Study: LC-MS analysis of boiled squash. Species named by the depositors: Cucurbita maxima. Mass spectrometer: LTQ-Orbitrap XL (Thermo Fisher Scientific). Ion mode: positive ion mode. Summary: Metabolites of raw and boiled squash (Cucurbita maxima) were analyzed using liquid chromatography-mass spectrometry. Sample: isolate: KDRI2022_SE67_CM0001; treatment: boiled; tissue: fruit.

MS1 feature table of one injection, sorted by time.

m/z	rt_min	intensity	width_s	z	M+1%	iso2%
403.102	14.78	3.0e5	8	1	23	-
590.244	14.78	2.4e5	7	1	19	-
372.186	14.78	2.2e5	8	-	-	-
494.205	14.78	1.5e5	7	-	-	-
447.147	14.78	1.3e5	8	-	-	-
220.118	14.78	1.2e5	5	-	-	-
502.192	14.78	9.0e4	8	-	-	-
1038.479	14.78	7.2e4	8	2	84	-
115.039	14.78	6.7e4	8	-	-	-
520.239	14.80	4.3e5	6	1	27	-
166.076	14.80	1.5e5	10	-	-	-
492.190	14.80	1.3e5	6	-	-	-
261.087	14.80	9.3e4	10	-	-	-
220.118	14.82	2.9e5	6	1	9	-
331.165	14.82	1.9e5	7	-	-	-
1000.997	14.82	1.1e5	7	2	70	-
427.228	14.82	1.1e5	9	1	21	-
131.049	14.82	8.8e4	7	-	-	-
406.129	14.82	7.8e4	9	-	-	-
556.363	14.82	6.1e4	7	1	42	-
149.060	14.85	4.2e5	7	1	10	-
420.126	14.85	2.7e5	9	1	16	-
482.202	14.85	2.1e5	7	1	26	-
560.183	14.85	1.6e5	9	1	18	-
167.093	14.85	1.1e5	7	-	-	-
990.445	14.85	8.5e4	7	1	55	-
785.317	14.85	8.2e4	7	-	-	-
1266.776	14.85	6.8e4	9	1	76	-
167.084	14.87	3.9e5	9	-	-	-
167.093	14.87	6.5e4	9	-	-	-
421.746	14.90	9.4e4	6	-	-	-
384.188	14.95	3.6e5	8	1	20	-
486.215	14.95	7.1e4	8	-	-	-
262.092	14.97	1.5e5	9	1	12	-
359.104	14.97	8.1e4	8	-	-	-
311.124	15.00	2.6e5	8	1	19	-
286.074	15.00	1.9e5	8	1	12	-
357.716	15.00	8.3e4	8	-	-	-
384.115	15.03	3.7e5	8	1	13	-
240.180	15.03	2.3e5	18	1	10	-
444.186	15.03	7.0e4	8	-	-	-
209.092	15.05	5.3e5	8	1	9	-
469.145	15.05	1.5e5	8	1	23	-
231.098	15.05	1.4e5	13	1	7	-
195.123	15.05	9.5e4	15	-	-	-
391.138	15.05	9.3e4	8	1	21	-
486.172	15.05	8.9e4	8	1	23	-
192.065	15.05	6.6e4	8	-	-	-
409.149	15.05	6.2e4	10	1	27	-
307.092	15.08	2.9e5	10	1	14	-
368.097	15.08	2.1e5	7	1	15	-
189.123	15.08	1.1e5	10	-	-	-
272.095	15.08	7.7e4	8	-	-	-
355.150	15.14	1.3e5	8	-	-	-
434.123	15.14	1.0e5	15	-	-	-
312.130	15.14	6.0e4	7	-	-	-
219.134	15.16	2.0e5	8	1	10	-
215.048	15.16	1.2e5	8	-	-	-
376.045	15.16	6.6e4	32	-	-	-
188.038	15.19	1.5e5	9	-	-	-
312.695	15.19	7.8e4	7	2	32	-
399.186	15.19	6.0e4	10	1	23	-
227.103	15.22	2.8e5	10	1	11	-
228.069	15.22	1.2e5	9	-	-	-
339.155	15.22	8.5e4	9	-	-	-
272.160	15.22	7.7e4	10	-	-	-
339.128	15.22	6.7e4	9	-	-	-
356.155	15.22	6.6e4	10	-	-	-
321.081	15.25	1.5e5	8	1	10	-
235.175	15.25	1.5e5	31	-	-	-
412.146	15.25	1.2e5	9	-	-	-
338.108	15.25	1.0e5	8	1	12	-
246.145	15.25	9.8e4	8	-	-	-
235.175	15.28	1.6e5	66	-	-	-
221.092	15.31	3.1e5	18	1	9	-
338.181	15.31	1.3e5	8	1	13	-
326.087	15.31	8.7e4	8	-	-	-
328.160	15.31	6.4e4	7	-	-	-
261.144	15.33	1.3e5	8	-	-	-
310.149	15.33	1.1e5	10	-	-	-
293.123	15.33	9.4e4	8	-	-	-
414.197	15.33	8.2e4	13	-	-	-
461.210	15.36	1.7e5	8	1	18	-
247.129	15.36	1.0e5	10	-	-	-
158.035	15.36	9.9e4	8	-	-	-
309.118	15.36	8.8e4	8	-	-	-
258.074	15.36	7.2e4	8	-	-	-
220.123	15.36	6.1e4	10	-	-	-
242.100	15.39	2.7e5	8	1	8	-
265.176	15.39	1.8e5	8	1	11	-
290.081	15.39	8.0e4	8	-	-	-
492.207	15.39	7.0e4	8	1	16	-
277.118	15.49	1.3e5	18	-	-	-
235.184	15.52	2.1e5	27	1	16	-
551.853	15.52	8.3e4	137	-	-	-
396.151	15.55	1.0e5	8	-	-	-
378.048	15.55	6.0e4	7	-	-	-
235.175	15.58	1.5e5	64	-	-	-
318.155	15.58	1.2e5	8	-	-	-
307.102	15.58	9.1e4	8	-	-	-
189.123	15.61	1.9e5	9	-	-	-
360.132	15.61	1.5e5	8	-	-	-
378.176	15.61	1.3e5	9	-	-	-
350.144	15.61	9.8e4	7	-	-	-
233.150	15.61	8.6e4	8	-	-	-
370.171	15.61	6.4e4	7	-	-	-
171.065	15.61	6.1e4	8	-	-	-
203.139	15.64	1.4e5	7	-	-	-
267.144	15.64	9.0e4	9	-	-	-
456.143	15.64	8.3e4	9	-	-	-
281.159	15.67	7.6e4	10	-	-	-
119.107	15.67	7.4e4	9	-	-	-
710.308	15.67	6.7e4	7	-	-	-
693.281	15.67	6.4e4	9	-	-	-
399.186	15.67	6.0e4	14	-	-	-
424.254	15.69	9.0e4	9	-	-	-
209.154	15.69	6.6e4	9	-	-	-
568.166	15.69	6.0e4	10	1	28	-
391.284	15.72	1.7e5	2222	-	-	-
377.123	15.78	1.9e5	7	1	23	-
430.171	15.78	1.5e5	7	1	13	-
359.112	15.78	1.0e5	7	-	-	-
413.144	15.78	7.1e4	7	-	-	-
235.169	15.81	7.2e4	42	1	15	-
674.259	15.81	6.8e4	9	-	-	-
224.092	15.84	7.2e4	9	-	-	-
235.191	15.84	6.5e4	30	-	-	-
448.226	15.87	1.9e5	9	2	44	-
410.165	15.87	1.7e5	9	-	-	-
180.136	15.87	1.1e5	7	-	-	-
386.202	15.87	1.1e5	9	-	-	-
332.134	15.89	4.2e5	7	1	13	-
353.134	15.89	1.6e5	9	1	16	-
814.988	15.89	1.3e5	93	1	37	99
179.064	15.89	8.0e4	194	-	-	-
360.165	15.89	6.5e4	7	-	-	-
247.129	15.92	2.3e5	9	1	9	-
261.144	15.92	2.0e5	9	1	9	-
184.618	15.92	8.2e4	7	-	-	-
456.143	15.98	6.6e4	12	-	-	-
384.186	16.01	3.5e5	9	1	17	-
359.112	16.01	2.6e5	9	1	17	-
450.197	16.01	2.5e5	7	1	20	-
146.118	16.01	2.4e5	9	-	-	-
102.091	16.01	1.5e5	266	-	-	-
1148.761	16.01	8.7e4	140	-	-	-
100.112	16.01	7.8e4	140	-	-	-
412.218	16.01	7.4e4	9	-	-	-
458.159	16.04	8.8e4	7	-	-	-
1146.754	16.07	3.6e5	140	-	-	-
466.155	16.07	6.5e4	9	-	-	-
132.102	16.10	5.4e5	24	-	-	-
235.185	16.10	2.7e5	14	-	-	-
376.047	16.10	7.3e4	12	-	-	-
188.110	16.10	6.9e4	642	-	-	-
234.097	16.10	6.7e4	9	-	-	-
548.255	16.16	1.0e5	9	-	-	-
212.600	16.16	7.6e4	11	-	-	-
439.182	16.19	1.1e5	9	-	-	-
818.982	16.19	6.6e4	93	1	37	-
247.129	16.22	1.8e5	12	1	7	-
353.134	16.22	1.0e5	9	1	20	-
235.176	16.24	1.4e5	31	-	-	-
148.953	16.24	1.0e5	153	-	-	-
199.180	16.24	9.9e4	1519	-	-	-
441.139	16.24	7.2e4	9	-	-	-
582.239	16.30	1.7e5	10	1	28	-
284.207	16.33	2.6e5	10	1	11	-
408.745	16.33	8.3e4	7	2	41	-
420.223	16.36	2.5e5	7	1	21	-
223.133	16.36	2.1e5	8	1	13	-
403.196	16.36	1.6e5	7	1	17	-
385.185	16.36	1.6e5	8	1	17	-
448.254	16.36	1.2e5	8	1	26	-
132.102	16.39	5.0e5	12	-	-	-
398.202	16.39	4.4e5	7	1	15	-
307.102	16.39	2.0e5	8	1	10	-
375.126	16.39	1.5e5	7	1	14	-
289.092	16.39	9.9e4	8	-	-	-
353.144	16.39	9.4e4	8	-	-	-
423.108	16.39	6.5e4	7	-	-	-
229.155	16.39	6.4e4	13	-	-	-
132.102	16.47	5.3e5	12	-	-	-
163.060	16.47	9.3e4	17	-	-	-
261.108	16.47	7.3e4	10	-	-	-
339.155	16.47	6.0e4	8	-	-	-
414.233	16.50	5.1e5	8	1	18	-
295.102	16.50	4.2e5	8	1	7	-
1147.758	16.50	2.4e5	142	-	-	-
391.157	16.50	1.8e5	8	1	16	-
237.133	16.50	1.2e5	8	-	-	-
369.175	16.50	1.1e5	7	1	18	-
994.500	16.50	1.1e5	8	2	143	-
397.170	16.50	9.9e4	7	-	-	-
259.081	16.50	8.7e4	8	-	-	-
393.133	16.50	8.5e4	8	-	-	-
786.164	16.50	7.4e4	8	1	20	-
212.051	16.50	6.5e4	8	-	-	-
389.119	16.50	6.3e4	8	-	-	-
977.450	16.50	6.1e4	8	-	-	-
204.065	16.50	6.1e4	8	-	-	-
253.118	16.53	2.4e5	8	1	9	-
683.229	16.53	7.1e4	7	-	-	-
297.144	16.53	6.5e4	7	-	-	-
412.117	16.53	6.4e4	8	-	-	-
400.182	16.55	1.3e5	8	-	-	-
367.150	16.55	1.1e5	13	1	19	-
353.134	16.58	1.7e5	10	1	17	-
396.186	16.58	1.1e5	8	-	-	-
490.210	16.63	3.0e5	8	1	16	-
642.208	16.63	7.8e4	8	1	34	-
590.244	16.63	6.3e4	6	1	35	-
299.094	16.66	2.1e5	8	1	30	23
136.061	16.66	1.0e5	6	-	-	-
261.144	16.69	1.2e5	8	-	-	-
361.128	16.69	1.1e5	8	1	19	-
694.239	16.69	9.1e4	6	-	-	-
397.149	16.69	7.7e4	8	-	-	-
419.131	16.69	6.5e4	8	-	-	-
132.102	16.74	4.3e5	19	-	-	-
469.145	16.74	7.0e4	8	-	-	-
307.168	16.80	1.3e5	12	1	15	-
235.187	16.80	1.1e5	35	-	-	-
503.187	16.80	8.6e4	7	-	-	-
218.139	16.80	6.7e4	9	-	-	-
427.160	16.85	9.4e4	9	1	18	-
642.207	16.85	8.8e4	7	-	-	-
223.108	16.85	8.7e4	9	-	-	-
419.213	16.88	1.2e5	7	-	-	-
690.297	16.91	3.1e5	7	1	31	-
388.175	16.91	7.2e4	7	-	-	-
329.138	16.91	6.5e4	9	-	-	-
511.217	16.91	6.4e4	7	-	-	-
379.136	16.97	6.7e4	9	-	-	-
133.065	17.00	5.9e5	5	-	-	-
386.202	17.00	4.9e5	8	1	18	-
414.233	17.00	8.1e4	8	1	16	-
441.190	17.00	7.9e4	8	-	-	-
203.128	17.00	6.7e4	9	-	-	-
295.102	17.00	6.7e4	8	-	-	-
132.102	17.06	4.1e5	16	-	-	-
476.212	17.08	2.4e5	8	1	20	-
816.985	17.08	1.7e5	25	1	32	51
814.988	17.08	1.7e5	25	-	-	-
441.175	17.08	1.4e5	8	1	23	-
812.991	17.08	6.7e4	25	1	31	-
395.133	17.14	6.6e4	6	-	-	-
573.265	17.19	3.0e5	7	1	28	-
398.202	17.19	1.1e5	9	-	-	-
585.265	17.21	1.9e5	7	1	27	-
222.116	17.21	1.4e5	14	-	-	-
529.239	17.21	1.1e5	6	-	-	-
601.239	17.21	6.7e4	7	-	-	-
206.095	17.24	3.9e5	9	1	7	5
608.273	17.24	1.2e5	9	-	-	-
643.932	17.24	8.7e4	9	-	-	-
536.778	17.24	8.5e4	9	3	58	-
804.663	17.24	7.6e4	6	-	-	-
1305.787	17.24	6.2e4	7	1	51	-
645.229	17.26	1.1e5	7	1	27	-
601.260	17.29	2.8e5	7	1	28	-
623.244	17.29	2.3e5	7	1	26	-
644.132	17.29	9.1e4	10	-	-	-
295.129	17.29	7.9e4	7	-	-	-
561.171	17.29	7.3e4	9	-	-	-
379.160	17.31	2.2e5	8	1	15	-
436.181	17.31	2.0e5	8	1	15	-
235.175	17.31	1.6e5	17	-	-	-
233.059	17.31	1.3e5	14	-	-	-
397.170	17.31	1.1e5	8	-	-	-
405.118	17.31	7.6e4	8	1	26	-
107.049	17.34	2.8e5	5	-	-	-
649.297	17.34	2.1e5	9	1	34	6
374.108	17.34	9.2e4	8	1	16	-
538.231	17.36	1.8e5	6	1	24	-
727.266	17.36	1.5e5	8	1	30	-
187.144	17.36	1.5e5	6	-	-	-
744.292	17.36	1.5e5	8	-	-	-
231.170	17.36	1.1e5	8	1	13	-
235.170	17.36	8.7e4	48	-	-	-
235.189	17.36	7.4e4	8	-	-	-
235.171	17.36	6.2e4	33	-	-	-
427.196	17.39	5.5e5	8	1	21	-
445.207	17.39	2.7e5	8	-	-	-
467.189	17.39	1.5e5	8	1	24	-
490.264	17.39	1.0e5	8	-	-	-
108.052	17.39	8.8e4	6	-	-	-
607.250	17.42	4.3e5	13	1	30	-
328.233	17.42	1.9e5	10	-	-	-
281.113	17.42	1.7e5	11	1	13	-
864.386	17.42	6.2e4	6	-	-	-
420.171	17.44	8.2e4	8	1	20	-
683.266	17.44	7.6e4	8	-	-	-
213.091	17.47	4.9e5	6	1	13	-
829.271	17.47	3.2e5	6	1	35	11
473.123	17.47	3.0e5	9	1	19	-
441.115	17.47	3.0e5	9	1	17	7
1011.492	17.47	2.8e5	9	2	121	-
429.139	17.47	2.6e5	6	1	17	-
827.295	17.47	1.9e5	8	1	44	10
1011.434	17.47	1.8e5	9	1	52	19
814.988	17.47	1.4e5	30	1	34	100
221.057	17.47	1.2e5	9	-	-	-
503.084	17.47	1.2e5	9	1	19	-
462.197	17.47	1.1e5	9	1	17	-
510.079	17.47	1.0e5	9	1	29	39
369.165	17.47	9.9e4	8	-	-	-
671.255	17.47	9.7e4	6	-	-	-
135.102	17.47	9.6e4	9	-	-	-
269.102	17.47	9.3e4	8	-	-	-
422.133	17.47	9.2e4	8	2	39	-
537.196	17.47	7.2e4	6	-	-	-
534.254	17.47	7.1e4	9	1	30	-
464.212	17.47	7.0e4	9	1	28	-
805.313	17.47	7.0e4	6	-	-	-
866.227	17.47	6.6e4	6	-	-	-
375.144	17.47	6.6e4	13	-	-	-
1212.568	17.47	6.5e4	6	2	120	-
812.991	17.47	6.4e4	30	-	-	-
241.107	17.47	6.1e4	8	-	-	-
591.137	17.47	6.1e4	6	-	-	-
446.202	17.47	6.1e4	8	-	-	-
818.982	17.50	8.1e4	28	-	-	-
808.323	17.50	5.9e4	6	-	-	-
209.154	17.52	5.6e5	8	1	13	-
424.254	17.52	3.5e5	6	1	16	-
406.171	17.52	3.5e5	8	1	16	-
167.070	17.52	7.2e4	6	-	-	-
235.174	17.55	1.5e5	20	-	-	-
223.133	17.57	5.8e5	8	1	12	-
241.143	17.57	2.6e5	8	1	9	-
448.254	17.57	2.3e5	8	1	23	-
425.178	17.57	1.6e5	10	1	20	-
205.122	17.57	1.3e5	8	-	-	-
385.185	17.57	9.4e4	8	-	-	-
590.244	17.57	8.3e4	8	1	29	-
215.139	17.57	8.0e4	8	-	-	-
589.076	17.63	9.1e4	10	2	37	-
588.825	17.63	9.1e4	9	2	73	-
538.232	17.63	7.4e4	7	-	-	-
490.210	17.66	2.5e5	7	1	21	7
346.149	17.66	1.3e5	9	-	-	-
204.087	17.69	5.6e5	10	1	8	-
504.226	17.69	1.9e5	7	1	23	-
186.076	17.69	1.0e5	10	-	-	-
163.075	17.72	2.9e5	9	-	-	-
365.121	17.72	7.6e4	7	-	-	-
360.165	17.75	1.3e5	9	-	-	-
131.049	17.75	9.8e4	9	-	-	-
794.326	17.81	6.5e4	7	-	-	-
323.073	17.81	6.4e4	9	-	-	-
222.076	17.81	6.0e4	9	-	-	-
325.149	17.84	5.3e5	9	1	12	-
370.207	17.84	4.0e5	9	1	15	-
361.139	17.84	3.7e5	7	1	17	-
347.131	17.84	2.6e5	9	1	12	-
351.166	17.84	2.3e5	9	1	17	-
117.091	17.84	2.3e5	7	-	-	-
318.118	17.84	1.5e5	9	1	15	-
175.148	17.84	1.3e5	9	1	14	-
395.113	17.84	1.1e5	9	-	-	-
139.039	17.84	9.0e4	9	-	-	-
353.196	17.84	8.9e4	9	1	20	-
406.243	17.84	7.0e4	9	-	-	-
649.291	17.84	6.7e4	7	-	-	-
972.487	17.84	6.2e4	7	2	99	-
210.551	17.84	6.0e4	7	-	-	-
752.334	17.87	1.5e5	7	1	31	-
520.202	17.87	6.1e4	9	-	-	-
428.191	17.89	3.9e5	9	1	20	-
367.211	17.89	2.0e5	9	1	22	-
564.301	17.89	1.5e5	9	1	22	-
499.139	17.89	9.9e4	9	-	-	-
369.154	17.89	8.4e4	10	-	-	-
404.191	17.89	6.3e4	9	-	-	-
349.201	17.89	6.3e4	9	-	-	-
821.323	17.92	3.3e5	7	1	44	-
357.133	17.92	2.4e5	9	1	21	-
1015.494	17.92	1.7e5	9	2	129	-
347.149	17.92	1.5e5	9	1	22	-
808.360	17.92	9.2e4	9	1	29	-
329.138	17.92	8.7e4	9	-	-	-
439.217	17.95	4.3e5	9	1	18	-
426.233	17.95	2.3e5	14	1	17	-
295.102	17.95	1.5e5	14	1	12	-
457.112	17.95	1.3e5	9	1	20	-
319.151	17.95	1.1e5	9	-	-	-
403.157	17.95	7.8e4	16	-	-	-
365.462	17.98	1.1e5	9	-	-	-
456.244	17.98	9.4e4	9	-	-	-
234.134	17.98	8.8e4	9	1	13	-
365.712	17.98	6.3e4	9	-	-	-
456.172	18.01	4.2e5	7	1	19	-
596.328	18.01	3.1e5	10	1	29	-
785.406	18.01	1.2e5	7	-	-	-
803.418	18.01	1.2e5	7	1	45	-
561.290	18.01	6.6e4	9	-	-	-
676.274	18.04	2.6e5	7	1	32	-
400.218	18.04	7.4e4	7	-	-	-
474.218	18.07	8.9e4	7	-	-	-
